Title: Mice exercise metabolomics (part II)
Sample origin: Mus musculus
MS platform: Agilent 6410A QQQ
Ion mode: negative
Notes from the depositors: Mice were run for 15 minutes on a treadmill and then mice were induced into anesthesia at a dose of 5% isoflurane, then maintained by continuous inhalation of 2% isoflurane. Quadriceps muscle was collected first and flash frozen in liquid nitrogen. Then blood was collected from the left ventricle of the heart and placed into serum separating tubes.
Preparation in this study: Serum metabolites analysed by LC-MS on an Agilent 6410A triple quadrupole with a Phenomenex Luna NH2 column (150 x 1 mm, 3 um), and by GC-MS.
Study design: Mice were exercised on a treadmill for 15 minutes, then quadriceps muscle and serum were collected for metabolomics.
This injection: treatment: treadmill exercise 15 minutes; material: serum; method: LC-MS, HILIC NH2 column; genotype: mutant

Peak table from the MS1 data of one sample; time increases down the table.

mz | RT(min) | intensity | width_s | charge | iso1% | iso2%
644.959 | 6.37 | 8.1e2 | 87 | - | - | -
701.506 | 6.37 | 8.0e2 | 11 | - | - | -
130.994 | 6.40 | 1.4e3 | 113 | - | - | -
866.464 | 6.40 | 1.1e3 | 11 | 1 | 64 | -
846.501 | 6.42 | 2.4e3 | 12 | 1 | 56 | -
126.906 | 6.42 | 2.0e3 | 10 | - | - | -
194.908 | 6.42 | 1.0e3 | 11 | - | - | -
394.976 | 6.42 | 8.6e2 | 100 | - | - | -
341.032 | 6.42 | 8.4e2 | 18 | - | - | -
180.991 | 6.43 | 1.3e3 | 86 | - | - | -
644.291 | 6.43 | 1.3e3 | 15 | - | - | -
177.044 | 6.43 | 9.5e2 | 38 | - | - | -
770.531 | 6.43 | 7.8e2 | 14 | - | - | -
894.503 | 6.45 | 1.5e3 | 14 | - | - | -
844.485 | 6.45 | 1.3e3 | 9 | 1 | 45 | -
199.169 | 6.45 | 9.9e2 | 36 | - | - | -
263.055 | 6.47 | 2.0e3 | 19 | - | - | -
199.805 | 6.47 | 1.2e3 | 25 | - | - | -
330.081 | 6.47 | 1.0e3 | 22 | - | - | -
215.034 | 6.47 | 1.0e3 | 20 | - | - | -
276.049 | 6.47 | 8.9e2 | 12 | - | - | -
782.497 | 6.48 | 3.1e3 | 14 | 1 | 47 | -
784.511 | 6.48 | 2.8e3 | 14 | 1 | 50 | -
339.035 | 6.48 | 1.8e3 | 31 | 1 | 32 | -
862.478 | 6.48 | 1.0e3 | 12 | - | - | -
330.980 | 6.48 | 9.7e2 | 33 | - | - | -
284.266 | 6.48 | 8.5e2 | 25 | - | - | -
774.531 | 6.50 | 2.1e3 | 14 | 1 | 56 | -
154.948 | 6.50 | 1.5e3 | 78 | - | - | -
287.222 | 6.50 | 1.1e3 | 17 | - | - | -
694.955 | 6.50 | 9.0e2 | 158 | - | - | -
225.082 | 6.50 | 7.9e2 | 25 | - | - | -
172.959 | 6.52 | 2.7e3 | 83 | - | - | -
197.808 | 6.52 | 1.9e3 | 33 | - | - | -
870.517 | 6.52 | 9.2e2 | 14 | 1 | 53 | -
316.063 | 6.52 | 8.0e2 | 13 | - | - | -
193.055 | 6.53 | 2.6e3 | 108 | - | - | -
403.235 | 6.53 | 1.1e3 | 19 | - | - | -
241.217 | 6.53 | 9.8e2 | 22 | - | - | -
744.952 | 6.53 | 9.5e2 | 116 | - | - | -
288.067 | 6.53 | 7.9e2 | 12 | - | - | -
129.056 | 6.55 | 1.7e3 | 16 | - | - | -
274.053 | 6.55 | 1.7e3 | 21 | - | - | -
597.305 | 6.57 | 1.9e3 | 13 | 1 | 39 | -
125.098 | 6.57 | 1.2e3 | 10 | - | - | -
744.522 | 6.57 | 1.1e3 | 9 | - | - | -
870.529 | 6.57 | 8.2e2 | 7 | - | - | -
791.537 | 6.58 | 1.2e3 | 11 | - | - | -
232.925 | 6.58 | 1.1e3 | 13 | - | - | -
171.136 | 6.60 | 2.4e3 | 8 | - | - | -
846.523 | 6.60 | 1.9e3 | 8 | 1 | 54 | -
110.976 | 6.60 | 1.7e3 | 7 | - | - | -
341.035 | 6.60 | 9.3e2 | 16 | - | - | -
173.095 | 6.62 | 3.3e3 | 22 | - | - | -
452.135 | 6.62 | 2.9e3 | 7 | 1 | 28 | 23
208.072 | 6.62 | 2.1e3 | 57 | - | - | -
248.044 | 6.62 | 2.1e3 | 20 | - | - | -
133.993 | 6.62 | 1.8e3 | 8 | - | - | -
210.934 | 6.62 | 1.2e3 | 18 | - | - | -
177.040 | 6.62 | 8.0e2 | 13 | - | - | -
195.812 | 6.63 | 1.8e3 | 28 | - | - | -
325.024 | 6.63 | 1.8e3 | 18 | - | - | -
227.200 | 6.63 | 1.5e3 | 16 | - | - | -
417.074 | 6.63 | 1.5e3 | 24 | - | - | -
235.180 | 6.63 | 1.1e3 | 11 | - | - | -
329.095 | 6.63 | 9.3e2 | 9 | - | - | -
758.497 | 6.65 | 2.7e3 | 14 | 1 | 48 | -
305.048 | 6.65 | 1.4e3 | 6 | - | - | -
595.292 | 6.65 | 9.5e2 | 11 | 1 | 50 | -
265.147 | 6.65 | 9.2e2 | 20 | - | - | -
488.114 | 6.67 | 2.4e3 | 10 | 1 | 26 | -
1195.730 | 6.68 | 1.7e3 | 13 | 1 | 73 | -
822.526 | 6.68 | 1.0e3 | 17 | - | - | -
844.512 | 6.68 | 1.0e3 | 12 | - | - | -
866.519 | 6.68 | 8.8e2 | 22 | 1 | 65 | -
134.901 | 6.70 | 2.3e3 | 6 | - | - | -
571.291 | 6.70 | 2.0e3 | 14 | 1 | 35 | -
345.092 | 6.70 | 1.5e3 | 27 | - | - | -
850.538 | 6.70 | 1.3e3 | 12 | 1 | 67 | -
227.209 | 6.70 | 1.2e3 | 4 | - | - | -
329.098 | 6.70 | 1.0e3 | 20 | - | - | -
88.048 | 6.72 | 2.8e3 | 5 | - | - | -
325.032 | 6.72 | 1.9e3 | 6 | - | - | -
663.324 | 6.72 | 1.4e3 | 11 | 1 | 36 | -
417.080 | 6.72 | 1.4e3 | 5 | - | - | -
271.092 | 6.72 | 1.0e3 | 21 | - | - | -
280.991 | 6.72 | 9.5e2 | 8 | - | - | -
225.092 | 6.72 | 9.0e2 | 11 | - | - | -
326.036 | 6.72 | 8.8e2 | 23 | - | - | -
330.088 | 6.72 | 8.7e2 | 5 | - | - | -
820.514 | 6.73 | 3.3e3 | 13 | 1 | 55 | -
193.060 | 6.73 | 2.2e3 | 7 | - | - | -
339.042 | 6.73 | 1.4e3 | 6 | - | - | -
304.062 | 6.73 | 1.0e3 | 21 | - | - | -
232.929 | 6.73 | 9.9e2 | 8 | - | - | -
115.081 | 6.75 | 1.2e3 | 6 | - | - | -
258.923 | 6.75 | 8.6e2 | 9 | - | - | -
284.272 | 6.75 | 8.3e2 | 12 | - | - | -
734.499 | 6.77 | 1.6e3 | 11 | 1 | 48 | -
540.148 | 6.77 | 1.5e3 | 11 | - | - | -
802.563 | 6.77 | 1.2e3 | 13 | 1 | 48 | -
337.128 | 6.78 | 9.4e2 | 10 | - | - | -
135.033 | 6.80 | 3.6e3 | 38 | - | - | -
173.094 | 6.82 | 3.1e3 | 16 | - | - | -
208.071 | 6.82 | 1.9e3 | 24 | - | - | -
325.028 | 6.82 | 1.7e3 | 10 | - | - | -
417.074 | 6.82 | 1.5e3 | 16 | - | - | -
997.014 | 6.82 | 1.5e3 | 187 | - | - | -
194.907 | 6.82 | 1.4e3 | 7 | - | - | -
210.932 | 6.82 | 1.4e3 | 5 | - | - | -
329.188 | 6.82 | 1.1e3 | 6 | - | - | -
274.179 | 6.82 | 9.3e2 | 19 | - | - | -
330.976 | 6.82 | 8.0e2 | 22 | - | - | -
268.078 | 6.83 | 2.9e3 | 9 | 1 | 20 | -
274.054 | 6.83 | 1.8e3 | 6 | - | - | -
232.925 | 6.83 | 1.4e3 | 6 | - | - | -
303.138 | 6.83 | 9.6e2 | 9 | - | - | -
330.083 | 6.83 | 9.5e2 | 5 | - | - | -
146.087 | 6.85 | 1.1e3 | 11 | - | - | -
389.217 | 6.85 | 9.1e2 | 9 | - | - | -
136.992 | 6.85 | 9.1e2 | 9 | - | - | -
241.218 | 6.85 | 8.1e2 | 6 | - | - | -
503.257 | 6.85 | 7.8e2 | 9 | - | - | -
268.190 | 6.87 | 1.1e3 | 12 | - | - | -
967.001 | 6.90 | 2.2e3 | 183 | - | - | -
177.043 | 6.90 | 9.4e2 | 10 | - | - | -
195.814 | 6.92 | 1.5e3 | 19 | - | - | -
483.118 | 6.92 | 8.5e2 | 15 | - | - | -
59.015 | 6.93 | 1.8e3 | 69 | - | - | -
982.994 | 6.95 | 2.9e3 | 20 | 1 | 27 | -
159.103 | 6.97 | 2.2e3 | 10 | - | - | -
187.098 | 6.97 | 1.7e3 | 14 | - | - | -
566.157 | 6.97 | 1.5e3 | 9 | - | - | -
119.947 | 6.97 | 1.0e3 | 11 | - | - | -
806.988 | 6.97 | 8.4e2 | 100 | - | - | -
146.967 | 6.98 | 2.1e3 | 7 | - | - | -
211.065 | 6.98 | 8.2e2 | 7 | - | - | -
285.102 | 7.00 | 3.5e3 | 83 | 1 | 22 | -
330.076 | 7.00 | 1.6e3 | 11 | - | - | -
157.124 | 7.03 | 2.9e3 | 91 | 1 | 17 | -
193.055 | 7.03 | 2.7e3 | 71 | - | - | -
195.812 | 7.03 | 1.9e3 | 76 | - | - | -
304.058 | 7.05 | 1.0e3 | 10 | - | - | -
215.100 | 7.05 | 9.5e2 | 10 | - | - | -
284.268 | 7.05 | 8.3e2 | 28 | - | - | -
143.108 | 7.07 | 2.3e3 | 86 | - | - | -
157.088 | 7.07 | 1.1e3 | 12 | - | - | -
155.002 | 7.07 | 9.2e2 | 7 | - | - | -
305.049 | 7.08 | 2.1e3 | 27 | - | - | -
197.809 | 7.08 | 2.1e3 | 73 | - | - | -
225.110 | 7.08 | 2.0e3 | 5 | - | - | -
193.057 | 7.10 | 2.6e3 | 9 | - | - | -
256.237 | 7.10 | 1.7e3 | 22 | - | - | -
256.194 | 7.12 | 1.4e3 | 11 | - | - | -
199.980 | 7.12 | 1.3e3 | 10 | - | - | -
177.042 | 7.12 | 1.2e3 | 57 | - | - | -
230.987 | 7.13 | 1.4e3 | 78 | - | - | -
357.074 | 7.15 | 2.0e3 | 7 | - | - | -
374.176 | 7.15 | 1.1e3 | 11 | - | - | -
375.200 | 7.15 | 1.0e3 | 13 | - | - | -
330.081 | 7.15 | 9.5e2 | 6 | - | - | -
410.155 | 7.15 | 8.7e2 | 9 | - | - | -
492.133 | 7.15 | 7.8e2 | 9 | - | - | -
417.077 | 7.17 | 1.3e3 | 13 | - | - | -
199.805 | 7.20 | 1.1e3 | 75 | - | - | -
280.987 | 7.20 | 9.1e2 | 29 | - | - | -
280.983 | 7.22 | 1.1e3 | 22 | - | - | -
185.013 | 7.23 | 1.6e3 | 10 | - | - | -
180.992 | 7.23 | 1.2e3 | 82 | - | - | -
237.092 | 7.23 | 1.0e3 | 9 | - | - | -
325.031 | 7.25 | 1.7e3 | 11 | - | - | -
172.099 | 7.25 | 1.3e3 | 12 | - | - | -
330.080 | 7.25 | 1.2e3 | 27 | - | - | -
230.984 | 7.27 | 1.4e3 | 11 | - | - | -
258.922 | 7.28 | 1.1e3 | 21 | - | - | -
325.026 | 7.32 | 1.8e3 | 25 | - | - | -
225.078 | 7.32 | 1.1e3 | 7 | - | - | -
199.171 | 7.32 | 1.0e3 | 37 | - | - | -
250.045 | 7.32 | 8.4e2 | 7 | - | - | -
157.087 | 7.32 | 8.4e2 | 16 | - | - | -
131.072 | 7.33 | 1.6e3 | 15 | - | - | -
232.925 | 7.33 | 1.5e3 | 39 | - | - | -
211.065 | 7.33 | 9.0e2 | 38 | - | - | -
326.030 | 7.35 | 8.9e2 | 38 | - | - | -
594.963 | 7.35 | 8.2e2 | 10 | - | - | -
171.139 | 7.38 | 2.1e3 | 73 | - | - | -
262.063 | 7.40 | 1.0e3 | 32 | - | - | -
284.270 | 7.40 | 8.5e2 | 6 | - | - | -
160.842 | 7.40 | 8.4e2 | 16 | - | - | -
171.103 | 7.42 | 2.8e3 | 13 | - | - | -
227.141 | 7.42 | 9.1e2 | 11 | - | - | -
541.138 | 7.45 | 3.5e3 | 74 | 1 | 27 | -
483.117 | 7.45 | 3.0e3 | 39 | 1 | 20 | -
194.907 | 7.47 | 1.4e3 | 49 | - | - | -
209.069 | 7.47 | 1.1e3 | 36 | - | - | -
199.171 | 7.47 | 9.8e2 | 55 | - | - | -
329.231 | 7.47 | 9.2e2 | 14 | - | - | -
241.217 | 7.50 | 1.1e3 | 43 | - | - | -
92.929 | 7.50 | 1.1e3 | 39 | - | - | -
286.916 | 7.50 | 9.8e2 | 13 | - | - | -
